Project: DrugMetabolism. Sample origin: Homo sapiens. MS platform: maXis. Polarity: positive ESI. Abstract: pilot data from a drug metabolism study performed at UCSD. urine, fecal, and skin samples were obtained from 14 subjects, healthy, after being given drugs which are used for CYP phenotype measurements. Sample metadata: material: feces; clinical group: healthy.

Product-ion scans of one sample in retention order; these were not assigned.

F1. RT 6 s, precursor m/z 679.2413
{"mz": [617.1199, 613.7587, 605.9285, 553.8984, 522.8911, 507.1218, 492.8389, 483.5229, 400.8047, 399.0504, 392.8424, 387.7918, 367.1748, 367.1421, 366.1400, 365.1395, 351.9711, 340.1143, 338.1076, 337.1074, 119.0813],
 "rel": [9, 4, 4, 5, 6, 5, 5, 6, 4, 4, 5, 7, 4, 5, 40, 100, 6, 6, 11, 83, 4]}

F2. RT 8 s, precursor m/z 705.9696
{"mz": [705.9748, 645.0728, 645.0081, 644.0065, 643.7180, 637.6041, 624.7556, 594.1696, 564.5303, 540.8730, 535.1798, 505.8520, 430.6808, 368.9301, 365.9844, 365.1485, 345.0787, 338.1098, 337.1061, 311.0671, 84.0779, 82.9402],
 "rel": [10, 5, 17, 100, 5, 5, 5, 4, 4, 5, 5, 5, 5, 5, 5, 10, 6, 6, 6, 6, 5, 6]}

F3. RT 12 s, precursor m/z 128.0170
{"mz": [128.0175, 118.0323, 117.0357, 110.0045, 109.0261, 100.0211, 100.0092, 99.0191, 86.9903, 84.9541, 82.0082],
 "rel": [100, 6, 4, 20, 4, 5, 4, 6, 3, 4, 6]}

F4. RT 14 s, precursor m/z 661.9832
{"mz": [661.9840, 659.9832, 574.0868, 572.6443, 569.1434, 565.5556, 506.3358, 490.0153, 454.4952, 442.0231, 436.0300, 422.4865, 411.9994, 402.0726, 392.9939, 377.0138, 374.0711, 346.0216, 337.9917, 337.0288, 220.0264, 199.0177],
 "rel": [25, 100, 9, 9, 12, 12, 12, 10, 10, 9, 9, 9, 9, 13, 13, 11, 9, 9, 10, 10, 9, 10]}

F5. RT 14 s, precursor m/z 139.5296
{"mz": [137.0267, 132.0384, 128.0185, 127.0349, 123.0536, 121.0367, 119.0534, 119.0139, 112.0275, 110.0077, 109.0299, 98.0158, 95.0609, 85.0225, 82.0614],
 "rel": [88, 25, 70, 17, 100, 90, 23, 36, 14, 65, 17, 21, 23, 18, 23]}

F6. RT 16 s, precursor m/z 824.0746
{"mz": [765.9963, 663.1081, 645.0200, 644.0034, 643.5750, 638.0880, 635.9807, 548.0692, 529.1135, 517.5750, 494.0453, 475.4996, 204.0541, 203.0530, 201.0328],
 "rel": [4, 6, 9, 81, 4, 4, 5, 5, 5, 5, 4, 4, 14, 100, 5]}

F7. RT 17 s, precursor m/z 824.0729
{"mz": [784.8450, 719.9946, 661.9822, 645.0067, 644.0074, 631.0069, 608.4541, 607.7437, 604.5720, 553.9707, 543.9645, 527.1585, 467.1325, 463.4691, 440.0491, 388.0934, 351.9181, 308.1548, 259.0664, 204.0584, 203.0514, 201.0385],
 "rel": [5, 5, 7, 21, 78, 5, 5, 5, 5, 5, 5, 5, 7, 8, 8, 8, 6, 5, 5, 19, 100, 5]}

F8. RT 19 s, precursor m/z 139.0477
{"mz": [139.0481, 121.0377],
 "rel": [100, 15]}

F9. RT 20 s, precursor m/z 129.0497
{"mz": [129.0501, 118.9984, 84.9529, 84.0396],
 "rel": [100, 4, 8, 15]}

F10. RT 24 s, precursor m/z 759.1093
{"mz": [739.9598, 690.9195, 686.0275, 685.1464, 644.0566, 624.0024, 623.0276, 622.0274, 621.9608, 561.8644, 559.9087, 515.4816, 440.3683, 437.0681, 429.9351, 428.5051, 426.8388, 418.9048, 397.9935, 362.0782, 138.0888, 121.0630],
 "rel": [6, 7, 5, 7, 5, 5, 18, 100, 7, 5, 7, 5, 5, 7, 6, 5, 6, 5, 5, 8, 28, 14]}

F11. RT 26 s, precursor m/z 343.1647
{"mz": [331.0522, 323.1195, 312.0284, 303.0221, 300.8479, 283.0230, 281.1157, 273.0997, 242.0746, 239.0003, 213.0329, 200.9989, 196.9869, 177.0054, 164.0741, 163.0750, 162.9960, 105.0350],
 "rel": [9, 5, 10, 5, 6, 7, 6, 6, 8, 6, 7, 6, 8, 7, 13, 100, 8, 12]}

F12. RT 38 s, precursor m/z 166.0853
{"mz": [166.0835, 149.0537, 143.9939, 136.9507, 131.0300, 120.0778, 98.1036, 84.9551],
 "rel": [55, 9, 4, 4, 6, 100, 7, 12]}

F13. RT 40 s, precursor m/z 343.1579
{"mz": [341.2273, 341.1091, 302.0167, 299.1326, 297.8784, 288.9627, 281.0976, 276.9457, 252.9369, 247.0216, 221.1191, 164.0798, 163.0741, 105.0271, 98.9836],
 "rel": [5, 6, 5, 4, 8, 13, 7, 6, 5, 7, 7, 15, 100, 14, 6]}

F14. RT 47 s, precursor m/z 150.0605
{"mz": [150.0617, 139.0524, 137.0390, 131.9969, 105.0311],
 "rel": [71, 45, 48, 41, 100]}

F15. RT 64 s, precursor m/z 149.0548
{"mz": [149.0578, 134.0501, 124.9996, 105.0301],
 "rel": [100, 5, 5, 22]}

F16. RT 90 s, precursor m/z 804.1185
{"mz": [715.1862, 711.9208, 706.9780, 682.7009, 677.0244, 663.8315, 644.0083, 637.9411, 625.5896, 595.9952, 529.2202, 491.4276, 477.9699, 453.9981, 418.0919, 416.0256, 404.4764, 380.9652, 361.8441, 339.1165, 184.1002, 183.0962],
 "rel": [5, 5, 5, 5, 6, 5, 31, 5, 6, 6, 7, 6, 5, 7, 5, 6, 6, 6, 8, 5, 10, 100]}

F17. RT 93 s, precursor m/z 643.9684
{"mz": [641.5049, 622.0351, 603.0587, 602.0236, 600.0449, 596.2968, 548.9543, 542.5991, 515.9333, 512.8120, 507.9844, 478.9942, 475.0188, 468.9479, 429.2040, 424.0314, 407.0583, 399.0791, 365.1310, 334.0897, 332.1369, 247.9753],
 "rel": [22, 20, 45, 100, 23, 20, 28, 22, 33, 29, 23, 31, 19, 25, 23, 20, 30, 20, 25, 30, 19, 32]}

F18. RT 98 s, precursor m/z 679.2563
{"mz": [664.0266, 537.9875, 497.9298, 485.0675, 453.4628, 440.9825, 419.0852, 410.7661, 369.2410, 366.1387, 365.1348, 340.1415, 339.1136, 338.1038, 337.1101, 233.0782],
 "rel": [5, 6, 5, 5, 7, 5, 6, 10, 6, 14, 100, 5, 5, 11, 32, 6]}

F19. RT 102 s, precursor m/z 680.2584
{"mz": [487.4682, 486.4883, 366.1321, 365.1367, 364.9246, 338.1098, 337.1000, 283.0770],
 "rel": [4, 4, 10, 100, 5, 10, 29, 4]}

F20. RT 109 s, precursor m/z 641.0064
{"mz": [641.0043, 603.0510, 602.0154, 560.1562, 556.9619, 526.0197, 500.9807, 500.8810, 497.1430, 458.3510, 407.0573, 390.0001, 337.1292, 256.9241],
 "rel": [42, 24, 100, 33, 32, 42, 24, 39, 33, 35, 35, 33, 29, 55]}

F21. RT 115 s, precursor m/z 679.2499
{"mz": [652.9424, 648.9973, 624.0265, 602.9829, 592.8466, 565.8995, 501.9828, 490.9218, 465.2439, 389.0308, 366.2187, 366.1360, 365.1376, 354.7469, 338.1130, 337.1069, 337.0584, 283.9862],
 "rel": [5, 5, 5, 4, 5, 5, 5, 4, 4, 4, 5, 23, 100, 4, 18, 58, 5, 7]}

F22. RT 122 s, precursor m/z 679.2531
{"mz": [641.6667, 620.6835, 529.3265, 508.1118, 490.5081, 367.1415, 366.1931, 366.1367, 365.3228, 365.1362, 338.1081, 337.1032],
 "rel": [6, 4, 4, 4, 4, 7, 4, 24, 5, 100, 14, 48]}

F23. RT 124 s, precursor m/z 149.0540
{"mz": [149.0579, 127.0097, 122.0163, 105.0302],
 "rel": [100, 3, 4, 17]}

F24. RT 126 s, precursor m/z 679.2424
{"mz": [626.6044, 620.2915, 598.0512, 461.1158, 461.0841, 417.1154, 367.1409, 367.0710, 366.1394, 365.1375, 338.1123, 337.1039, 319.1858, 308.3417, 199.9747],
 "rel": [6, 4, 4, 5, 5, 4, 8, 5, 26, 100, 12, 63, 5, 5, 6]}

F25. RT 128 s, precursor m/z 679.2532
{"mz": [605.9763, 466.0880, 422.9215, 367.1413, 366.1416, 365.1344, 347.0477, 339.1134, 338.1204, 337.1057, 314.1902, 276.0252, 255.1313],
 "rel": [7, 4, 4, 4, 24, 100, 6, 7, 15, 49, 4, 5, 7]}

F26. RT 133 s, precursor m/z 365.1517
{"mz": [347.1635, 346.8515, 343.1383, 337.1987, 323.0561, 313.2242, 300.0048, 270.0545, 245.1184, 215.0686, 201.0993, 192.9023, 163.0400, 121.0284, 84.0746],
 "rel": [100, 19, 22, 18, 17, 21, 16, 20, 17, 45, 19, 29, 23, 24, 24]}

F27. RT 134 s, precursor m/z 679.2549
{"mz": [676.2584, 622.0464, 600.5334, 573.0303, 563.1389, 544.0640, 512.0179, 489.0681, 481.0849, 462.0932, 366.2198, 366.1419, 366.0952, 365.1363, 365.0492, 339.1061, 338.1006, 337.1050, 330.9279, 307.0429, 95.0832],
 "rel": [8, 10, 5, 4, 5, 5, 4, 4, 7, 4, 5, 29, 6, 100, 6, 8, 14, 75, 6, 4, 4]}

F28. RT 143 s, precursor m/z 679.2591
{"mz": [366.1434, 365.1380, 338.1062, 337.1062],
 "rel": [13, 100, 8, 47]}

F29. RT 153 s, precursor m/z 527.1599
{"mz": [527.1562, 525.2866, 457.1089, 405.1170, 354.1142, 311.2108, 249.0642, 247.0885, 231.0568, 213.0412, 212.9597, 181.0539, 136.0694],
 "rel": [20, 100, 5, 7, 5, 5, 5, 4, 4, 7, 5, 15, 6]}

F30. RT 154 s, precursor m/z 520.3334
{"mz": [520.3378, 518.2402, 504.3221, 503.3088, 501.7637, 500.5826, 464.1456, 439.0137, 429.0288, 415.2549, 415.0169, 402.7079, 398.8350, 387.9222, 374.0370, 363.1414, 357.1605, 269.0665, 253.0155, 178.1125, 177.1147, 133.0824],
 "rel": [96, 30, 17, 100, 18, 23, 20, 18, 29, 26, 33, 21, 21, 19, 23, 23, 18, 27, 19, 20, 32, 34]}

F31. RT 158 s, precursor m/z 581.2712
{"mz": [579.3044, 579.2435, 579.1996, 571.1595, 560.0862, 488.8669, 488.0516, 460.6742, 424.0596, 417.9649, 380.9057, 338.1078, 337.1057, 318.1223, 295.0658, 285.1165, 268.1720, 267.1550, 265.1389, 180.0914, 167.0719, 110.0657],
 "rel": [8, 9, 12, 11, 7, 6, 12, 6, 7, 7, 7, 9, 100, 11, 8, 6, 21, 58, 7, 6, 6, 6]}

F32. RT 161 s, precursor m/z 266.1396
{"mz": [266.1364, 260.0741, 251.0843, 250.1209, 249.1134, 239.0494, 209.1181, 196.9968, 131.0026, 121.0994],
 "rel": [100, 29, 29, 29, 63, 20, 26, 30, 24, 28]}

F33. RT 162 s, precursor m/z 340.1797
{"mz": [340.1823, 338.1097, 338.0490, 289.1853, 277.0651, 267.0593, 265.1449, 232.9778, 209.0122, 163.0736, 105.0314],
 "rel": [20, 100, 7, 4, 5, 5, 5, 4, 4, 15, 5]}

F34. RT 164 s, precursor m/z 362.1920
{"mz": [362.1932, 354.9908, 348.7491, 321.0377, 320.1100, 318.9291, 317.2009, 313.2052, 304.0940, 267.0522, 259.0562, 242.0999, 228.0969, 227.1293, 227.0227, 217.1025, 212.0982, 206.1568, 197.1253, 168.0512, 163.1338, 163.0731],
 "rel": [100, 8, 7, 11, 8, 6, 8, 6, 12, 7, 8, 9, 7, 6, 7, 10, 17, 8, 11, 10, 11, 32]}

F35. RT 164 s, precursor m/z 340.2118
{"mz": [338.1075, 337.1026, 254.1243, 163.0728, 133.0858, 102.0653, 89.0529],
 "rel": [100, 8, 5, 11, 6, 4, 4]}

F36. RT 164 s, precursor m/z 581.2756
{"mz": [337.1053, 268.1625, 267.1560],
 "rel": [19, 14, 100]}

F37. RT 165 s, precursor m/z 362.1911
{"mz": [362.1893, 360.2369, 356.9109, 336.9972, 334.0293, 333.0795, 328.1560, 319.1138, 315.0858, 304.9950, 287.1606, 276.0730, 273.0850, 243.0996, 219.1212, 208.0253, 177.0502, 164.0794, 163.0719, 145.0217, 130.0806],
 "rel": [100, 14, 17, 10, 13, 12, 9, 12, 11, 13, 19, 16, 11, 12, 15, 19, 17, 26, 18, 12, 9]}

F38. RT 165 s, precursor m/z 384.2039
{"mz": [384.2064, 382.6578, 382.2311, 381.7028, 373.2324, 348.9122, 347.1092, 345.1438, 341.1876, 332.9904, 332.1937, 331.1170, 331.0114, 289.1356, 288.0792, 278.0998, 268.1245, 259.0399, 249.1424, 221.0011, 174.9880, 109.0484],
 "rel": [100, 6, 3, 4, 7, 4, 4, 4, 7, 5, 4, 4, 5, 4, 3, 3, 6, 6, 6, 4, 4, 6]}

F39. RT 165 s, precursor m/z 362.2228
{"mz": [347.3258, 343.1674, 314.8050, 290.0502, 287.0800, 271.0745, 267.1923, 267.0729, 223.0624, 221.1522, 214.0989, 189.0494, 177.1055, 163.0691, 133.0817, 127.1139, 124.0789, 124.0313, 102.0658, 100.0707, 89.0525, 80.0495],
 "rel": [26, 35, 27, 25, 37, 35, 27, 51, 28, 59, 37, 25, 43, 54, 72, 38, 85, 34, 30, 32, 100, 43]}

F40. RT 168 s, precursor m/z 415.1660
{"mz": [415.1644, 413.2114, 413.1494, 397.1183, 372.1156, 344.0555, 301.2128, 281.0951, 279.1093, 269.1284, 263.1846, 263.0808, 261.0424, 245.0687, 243.0332, 228.2645, 227.0570, 219.1815, 215.1053, 210.1157, 192.0440, 108.0538],
 "rel": [100, 8, 6, 6, 6, 5, 5, 6, 5, 6, 5, 79, 7, 89, 7, 6, 21, 5, 6, 5, 5, 4]}

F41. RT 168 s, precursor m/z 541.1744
{"mz": [541.1723, 526.2394, 487.7807, 419.1365, 416.1428, 414.1680, 407.1254, 371.0807, 353.1143, 352.0735, 349.0948, 322.0856, 316.1275, 263.0741, 245.0669, 243.0597, 227.0615, 209.0436, 203.1001, 191.0333, 164.9141, 123.0359],
 "rel": [100, 7, 6, 12, 8, 13, 7, 10, 7, 7, 7, 7, 7, 8, 9, 6, 12, 6, 8, 6, 8, 6]}

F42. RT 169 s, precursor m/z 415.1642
{"mz": [415.1623, 413.2354, 413.1759, 379.2029, 378.0186, 367.1824, 331.1421, 301.1424, 297.0928, 294.0534, 275.1441, 263.0829, 261.1252, 259.0468, 245.0704, 230.1431, 227.0577, 215.0340, 188.0987, 183.0349, 177.1097, 133.0853],
 "rel": [100, 7, 7, 6, 7, 7, 6, 7, 8, 7, 9, 84, 6, 7, 42, 8, 15, 8, 16, 8, 7, 6]}

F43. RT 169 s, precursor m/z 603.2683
{"mz": [600.2916, 581.1600, 578.0709, 569.0450, 490.9324, 471.1140, 459.0641, 439.0533, 434.3490, 431.1027, 416.1686, 415.1664, 368.9178, 340.1145, 291.1356, 282.0316, 268.0843, 249.1532, 245.0667, 209.1270, 209.0748, 207.0363],
 "rel": [9, 7, 7, 10, 7, 7, 9, 7, 17, 11, 19, 100, 7, 7, 13, 8, 12, 8, 8, 7, 8, 10]}

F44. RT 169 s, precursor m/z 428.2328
{"mz": [428.2304, 425.7279, 400.0643, 384.1979, 378.1523, 373.0753, 365.0457, 357.2208, 345.0652, 336.0879, 327.9893, 326.9547, 310.0358, 295.1608, 262.1301, 255.0745, 225.0154, 207.1019, 193.1388, 150.0961, 149.0614, 144.0746],
 "rel": [100, 18, 8, 7, 6, 6, 7, 8, 6, 10, 7, 6, 8, 6, 9, 6, 6, 6, 7, 10, 7, 8]}

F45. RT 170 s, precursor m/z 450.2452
{"mz": [450.2454, 447.7267, 439.7619, 427.7964, 413.1686, 412.9359, 391.2511, 384.1237, 358.1929, 357.0346, 339.1145, 337.1013, 335.0353, 334.1033, 331.0154, 319.1055, 305.0381, 261.0367, 255.1504, 177.0544, 166.0845, 89.0552],
 "rel": [100, 5, 6, 7, 6, 6, 5, 5, 5, 6, 10, 5, 7, 5, 5, 6, 5, 5, 7, 5, 9, 5]}

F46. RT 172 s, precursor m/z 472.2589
{"mz": [472.2577, 470.2751, 469.7529, 422.0021, 409.4872, 399.0107, 392.9792, 391.0818, 371.0882, 351.2208, 348.0767, 338.1076, 334.0965, 323.1645, 310.1639, 279.1172, 265.1656, 261.1077, 216.0070, 166.0862, 149.0569, 89.0549],
 "rel": [100, 8, 7, 7, 9, 8, 8, 9, 8, 7, 7, 7, 12, 11, 7, 8, 11, 7, 8, 9, 7, 10]}

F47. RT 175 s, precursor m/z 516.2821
{"mz": [516.2853, 502.0463, 491.7620, 487.5672, 477.0402, 476.1406, 475.2435, 447.0345, 428.0994, 411.0316, 396.3325, 374.1229, 350.8176, 337.7301, 312.0809, 300.9774, 291.1353, 286.0004, 241.0455, 149.0065, 144.0719, 134.0928],
 "rel": [100, 11, 7, 8, 8, 11, 9, 9, 9, 7, 7, 7, 13, 9, 7, 8, 10, 10, 7, 10, 9, 7]}

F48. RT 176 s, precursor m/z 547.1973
{"mz": [338.1077, 337.1055, 233.0802],
 "rel": [17, 100, 11]}

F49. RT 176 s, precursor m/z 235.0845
{"mz": [235.0817, 233.0797, 218.0476, 217.1245, 200.9293, 182.0042, 181.1091, 160.0021, 149.0031],
 "rel": [48, 100, 10, 9, 12, 6, 8, 10, 12]}

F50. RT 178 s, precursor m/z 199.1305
{"mz": [199.1282, 192.9794, 187.0763, 183.0668, 175.0234, 174.9683, 174.9423, 158.9480, 158.0053, 154.0327, 145.0492, 143.0118, 139.0309, 131.0005, 128.9471, 106.0309, 105.0263, 96.9328, 74.9254],
 "rel": [100, 8, 7, 8, 6, 9, 6, 4, 13, 5, 5, 5, 7, 5, 6, 6, 6, 4, 4]}

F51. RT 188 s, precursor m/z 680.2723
{"mz": [555.1908, 447.1926, 366.1403, 365.1953, 365.1370, 338.1080, 337.1048, 332.1968, 331.2025, 322.1057, 278.1262, 246.1450],
 "rel": [5, 4, 19, 6, 100, 24, 59, 6, 18, 10, 5, 6]}

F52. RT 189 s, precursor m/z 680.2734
{"mz": [555.1861, 447.1985, 403.2065, 367.1493, 366.1354, 365.1359, 338.1051, 337.1055, 331.2037, 322.1113, 278.1226, 208.1347],
 "rel": [6, 9, 5, 6, 16, 100, 6, 44, 23, 10, 8, 7]}

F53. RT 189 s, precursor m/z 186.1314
{"mz": [186.1293, 181.1538, 181.1255, 167.1401, 163.1141, 162.9653, 162.0008, 160.9927, 158.9634, 155.9747, 155.0358, 145.1040, 135.0830, 132.9798, 127.0906, 125.9610, 123.9473, 107.0506, 95.0074, 84.9587, 75.0209],
 "rel": [24, 9, 34, 9, 100, 6, 7, 7, 4, 5, 6, 24, 6, 6, 17, 6, 6, 8, 4, 5, 13]}

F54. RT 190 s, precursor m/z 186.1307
{"mz": [181.1254, 168.0719, 167.1152, 164.1181, 163.1116, 162.9444, 162.0132, 145.1021, 144.0755, 128.0105, 127.0862, 125.9789, 99.0769, 79.0175],
 "rel": [46, 5, 5, 11, 100, 5, 8, 29, 5, 7, 14, 5, 5, 5]}

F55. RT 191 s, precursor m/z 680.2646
{"mz": [622.0137, 515.3537, 367.1369, 366.1370, 365.1353, 338.1098, 337.1068, 331.1892, 214.1094, 206.1126],
 "rel": [4, 4, 5, 21, 100, 15, 60, 7, 4, 4]}

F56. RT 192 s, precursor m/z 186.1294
{"mz": [181.9483, 181.1219, 176.0664, 169.1567, 166.0525, 164.0546, 163.1133, 146.1021, 145.1058, 139.1059, 137.0542, 136.0818, 127.0865, 115.0136, 114.9622, 112.1096, 107.9473, 98.9808, 93.0271, 79.0164],
 "rel": [4, 14, 9, 5, 5, 6, 100, 9, 19, 5, 9, 7, 11, 10, 6, 6, 6, 6, 4, 5]}

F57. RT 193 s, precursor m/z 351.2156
{"mz": [351.2176, 349.3987, 349.1971, 349.1711, 348.0062, 344.8280, 335.2313, 333.1889, 330.0391, 318.7158, 317.0034, 309.1357, 295.0572, 268.1377, 264.9773, 264.0097, 238.9832, 221.0678, 190.9849, 174.8939, 164.9817, 150.9681],
 "rel": [100, 8, 19, 9, 4, 4, 4, 6, 4, 5, 6, 4, 6, 5, 4, 6, 4, 4, 6, 6, 5, 4]}

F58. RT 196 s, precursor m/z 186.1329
{"mz": [182.1135, 181.9502, 181.1252, 164.9851, 164.1202, 163.1133, 162.0093, 145.1053, 144.9890, 144.9763, 130.9980, 127.0910, 107.9446, 107.0443, 89.0386, 75.0014],
 "rel": [6, 9, 30, 6, 5, 100, 7, 12, 8, 6, 5, 20, 4, 5, 10, 7]}

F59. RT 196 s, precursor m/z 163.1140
{"mz": [163.1143, 149.0611, 148.0367, 145.0710, 141.9754, 137.0524, 132.9569, 128.0500, 127.0918, 119.0411, 105.0319, 75.0189],
 "rel": [100, 28, 19, 41, 28, 32, 24, 23, 30, 26, 44, 33]}

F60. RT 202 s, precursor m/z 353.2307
{"mz": [353.2317, 351.2157, 349.0039, 348.8150, 343.0540, 337.9970, 322.9067, 302.9253, 288.1934, 286.0664, 284.1130, 263.0157, 259.2708, 231.1358, 229.0029, 211.1136, 209.1186, 180.0769, 176.1181, 175.1170, 133.1043, 105.0251],
 "rel": [100, 8, 2, 2, 2, 2, 2, 2, 2, 2, 3, 2, 2, 2, 2, 2, 1, 2, 2, 3, 2, 2]}

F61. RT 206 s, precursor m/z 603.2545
{"mz": [591.8124, 570.4919, 561.1360, 558.0023, 555.4946, 552.1412, 541.4305, 507.2963, 501.1996, 439.1411, 389.0403, 384.2248, 366.1419, 365.1346, 313.0931, 296.1003, 262.1136, 261.1120, 244.2367, 230.1337, 154.9953, 120.9924],
 "rel": [7, 8, 7, 9, 7, 7, 7, 8, 8, 7, 7, 7, 30, 100, 7, 7, 15, 39, 8, 7, 8, 8]}

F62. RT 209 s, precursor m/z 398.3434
{"mz": [398.3384, 380.3047, 380.2576, 376.9980, 371.9819, 351.6753, 338.1092, 337.1043, 331.0001, 325.1513, 319.2045, 300.0859, 292.8809, 285.0707, 274.9768, 269.9403, 245.1524, 227.1297, 220.9843, 189.1113, 149.0097, 141.0956],
 "rel": [100, 6, 6, 19, 8, 10, 6, 16, 7, 6, 11, 9, 9, 6, 6, 9, 9, 6, 6, 6, 6, 7]}

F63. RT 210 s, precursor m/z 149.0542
{"mz": [149.0579, 139.0193, 125.0316, 108.9115, 105.0281],
 "rel": [100, 5, 3, 3, 18]}
